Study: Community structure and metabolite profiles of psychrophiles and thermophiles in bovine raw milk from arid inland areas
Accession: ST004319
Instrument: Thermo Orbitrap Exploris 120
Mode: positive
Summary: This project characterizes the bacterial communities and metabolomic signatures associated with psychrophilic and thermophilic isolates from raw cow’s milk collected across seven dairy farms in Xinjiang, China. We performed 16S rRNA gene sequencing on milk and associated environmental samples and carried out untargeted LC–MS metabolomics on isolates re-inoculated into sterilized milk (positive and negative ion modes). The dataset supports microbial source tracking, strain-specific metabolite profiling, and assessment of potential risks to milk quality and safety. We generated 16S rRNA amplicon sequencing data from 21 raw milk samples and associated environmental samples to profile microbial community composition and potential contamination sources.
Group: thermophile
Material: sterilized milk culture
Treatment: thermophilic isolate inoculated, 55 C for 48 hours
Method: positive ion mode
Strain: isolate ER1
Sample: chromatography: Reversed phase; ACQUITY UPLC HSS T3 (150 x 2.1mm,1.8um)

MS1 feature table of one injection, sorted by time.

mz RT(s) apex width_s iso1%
101.0112 359 4.9e4 4 -
667.1762 359 4.7e4 2 -
544.4057 359 4.3e4 1 -
321.2409 359 3.9e4 7 -
119.5278 359 3.5e4 6 -
448.3348 360 2.6e5 4 21
300.3262 360 1.6e5 3 -
282.3157 360 5.7e4 4 -
521.1374 360 4.9e4 8 -
329.2692 360 4.9e4 1 -
200.2010 360 4.0e4 5 -
129.1022 360 3.7e4 2 -
426.3216 360 2.6e5 3 80
498.4001 360 5.8e4 8 -
721.4266 360 5.3e4 2 -
401.3450 360 4.6e4 7 -
184.4854 360 4.4e4 5 -
376.8311 360 4.3e4 2 -
817.5136 360 3.6e4 5 -
235.1329 360 2.2e5 4 -
402.3583 360 2.0e5 3 31
112.5198 360 1.5e5 2 -
285.2040 360 1.0e5 2 -
176.9719 360 5.2e4 7 -
211.1692 360 5.0e4 5 -
835.6669 360 4.9e4 2 -
263.2218 360 4.7e4 2 -
137.9874 360 4.6e4 2 -
307.2248 361 7.9e4 3 -
318.2406 361 6.4e4 4 -
772.5845 361 5.7e4 5 -
151.0965 361 5.2e4 5 -
327.2280 361 2.8e5 4 27
737.4567 361 1.4e5 2 49
344.2797 361 1.3e5 3 -
219.1745 361 1.2e5 4 -
278.2478 361 1.1e5 5 -
300.2898 361 8.2e4 4 -
355.0701 361 7.6e4 5 -
313.2375 361 6.5e4 2 -
305.1276 361 4.4e4 1 -
352.3575 361 4.3e4 8 -
292.2253 361 3.9e4 3 -
346.3320 361 3.7e4 3 -
312.3263 362 3.0e5 27 -
283.1459 362 1.5e5 2 -
268.3001 362 6.9e4 3 -
735.4412 362 6.4e4 2 -
715.4742 362 6.3e4 2 -
231.1241 362 6.1e4 22 -
837.5426 362 5.2e4 4 -
791.6343 362 5.0e4 6 -
894.7251 362 4.8e4 2 -
226.9517 362 4.8e4 6 -
768.5527 362 4.2e4 4 -
403.2327 362 4.0e4 4 -
270.2429 362 5.6e4 9 -
540.4109 362 5.6e4 6 -
150.0267 362 5.4e4 13 -
542.4258 362 5.1e4 5 -
197.1539 362 4.9e4 3 -
332.3314 362 4.0e5 3 31
424.2123 362 7.7e4 4 -
128.0706 362 5.0e4 5 -
539.2095 362 3.5e4 1 -
129.1274 363 1.9e5 3 -
355.2093 363 1.4e5 3 -
342.3366 363 8.1e4 7 -
355.3037 363 8.0e4 3 -
359.2407 363 6.1e4 18 -
285.2985 363 5.5e4 3 -
383.3307 363 4.9e4 6 -
594.3634 363 4.0e4 1 -
564.6446 363 3.7e4 1 -
408.3319 363 3.7e4 3 -
289.2934 363 6.2e4 4 -
101.0626 363 6.1e4 8 -
360.3476 363 4.8e4 2 -
298.3470 363 4.5e4 1 -
572.3804 363 3.9e4 1 -
265.1798 363 6.9e4 3 -
244.2272 363 6.8e4 4 -
478.2946 363 6.7e4 6 -
687.2014 363 6.4e4 11 -
337.2357 363 6.0e4 5 -
358.3682 363 5.7e4 3 -
315.1955 363 5.3e4 3 -
353.2690 363 4.1e4 3 -
423.1991 364 1.3e5 5 -
346.2738 364 5.7e4 1 -
730.4680 364 5.2e4 2 -
526.2932 364 4.9e4 3 -
248.1283 364 4.8e4 1 -
367.3360 364 4.4e4 4 -
722.4806 364 3.6e4 3 -
538.4446 364 3.6e4 3 -
664.3491 364 8.7e4 2 -
686.4091 364 8.4e4 10 -
852.5597 364 6.6e4 24 -
614.1818 364 6.1e4 11 -
313.2373 364 5.8e4 2 -
303.2726 364 5.6e4 2 -
175.9547 364 4.0e4 3 -
637.4649 364 1.0e5 3 -
425.2147 364 9.1e4 8 -
203.1432 364 7.8e4 2 -
423.4197 364 6.0e4 13 -
496.3844 364 5.5e4 2 -
540.4470 364 4.5e4 10 -
811.6690 364 4.5e4 3 -
323.4927 364 4.3e4 4 -
656.6188 364 5.7e4 10 -
125.0840 364 4.8e4 15 -
878.6996 364 4.8e4 2 -
659.4471 365 7.4e4 3 -
372.3472 365 5.7e4 3 -
879.7461 365 5.1e4 3 -
574.4908 365 3.7e4 3 -
315.1206 365 1.2e5 2 -
512.4158 365 5.8e4 4 -
763.6029 365 5.1e4 9 -
702.2471 365 5.0e4 1 -
443.3339 365 3.8e4 2 -
227.2006 365 2.3e5 3 -
249.1827 365 2.0e5 2 -
829.3469 365 1.7e5 2 36
218.1539 365 1.2e5 3 -
356.3888 365 9.5e4 3 -
239.6645 365 7.9e4 2 -
393.2404 365 7.9e4 10 -
100.0136 365 7.4e4 8 -
418.2439 365 6.8e4 4 -
137.1074 365 6.8e4 6 -
449.3717 365 6.5e4 2 -
726.4620 365 5.2e4 8 -
919.5870 365 4.3e4 2 -
189.0805 365 3.8e4 3 -
330.3004 366 2.3e5 3 31
887.6592 366 1.5e5 2 -
518.4052 366 9.6e4 3 -
526.4315 366 8.4e4 17 -
824.3910 366 7.8e4 3 -
245.0476 366 5.7e4 2 -
201.9723 366 4.8e4 3 -
265.2163 366 4.6e4 3 -
306.2426 366 4.1e4 2 -
502.2931 366 1.3e5 6 46
341.1941 366 1.1e5 2 -
824.6543 366 5.9e4 6 -
280.2633 366 4.5e4 2 -
185.9885 366 3.9e4 2 -
284.3313 366 4.8e5 3 23
121.0284 366 1.2e5 2 -
123.0804 366 1.1e5 3 -
100.5127 366 9.3e4 3 -
310.1136 366 6.9e4 10 -
416.3372 366 6.4e4 2 -
473.3183 366 6.3e4 6 -
307.1889 366 4.7e4 2 -
149.0597 367 3.8e5 2 -
330.3367 367 2.7e5 4 28
101.0623 367 9.4e4 3 -
549.4877 367 7.3e4 6 -
221.9939 367 6.4e4 16 -
394.1346 367 5.2e4 2 -
409.2012 367 4.9e4 3 -
768.5522 367 4.6e4 3 -
758.6093 367 4.4e4 2 -
269.2476 367 3.9e4 2 -
283.2631 367 1.4e5 23 -
682.4866 367 1.1e5 4 -
155.9747 367 7.6e4 19 -
783.5726 367 7.1e4 4 -
244.1907 367 5.9e4 6 -
689.4948 367 5.2e4 11 -
413.2302 367 5.0e4 3 -
355.0698 367 4.5e4 3 -
126.0550 367 3.9e4 2 -
707.3912 367 2.7e5 17 -
337.1049 367 1.6e5 2 -
318.0983 367 1.1e5 2 -
857.5149 367 8.5e4 15 58
316.2249 367 8.2e4 2 -
323.4927 367 6.2e4 2 -
415.3574 367 5.6e4 5 -
269.1748 367 4.5e4 3 -
196.0914 367 4.1e4 3 -
137.9874 367 3.9e4 4 -
685.4088 367 1.3e5 11 -
402.3942 367 1.0e5 2 -
812.6144 367 7.9e4 10 -
392.8428 367 6.9e4 6 -
282.3155 367 6.2e4 1 -
280.0967 367 5.9e4 12 -
128.0706 367 5.0e4 3 -
690.5403 367 4.9e4 5 -
429.3729 367 4.6e4 3 -
313.3298 367 4.6e4 3 -
897.6852 368 8.3e4 7 -
445.3403 368 7.8e4 3 -
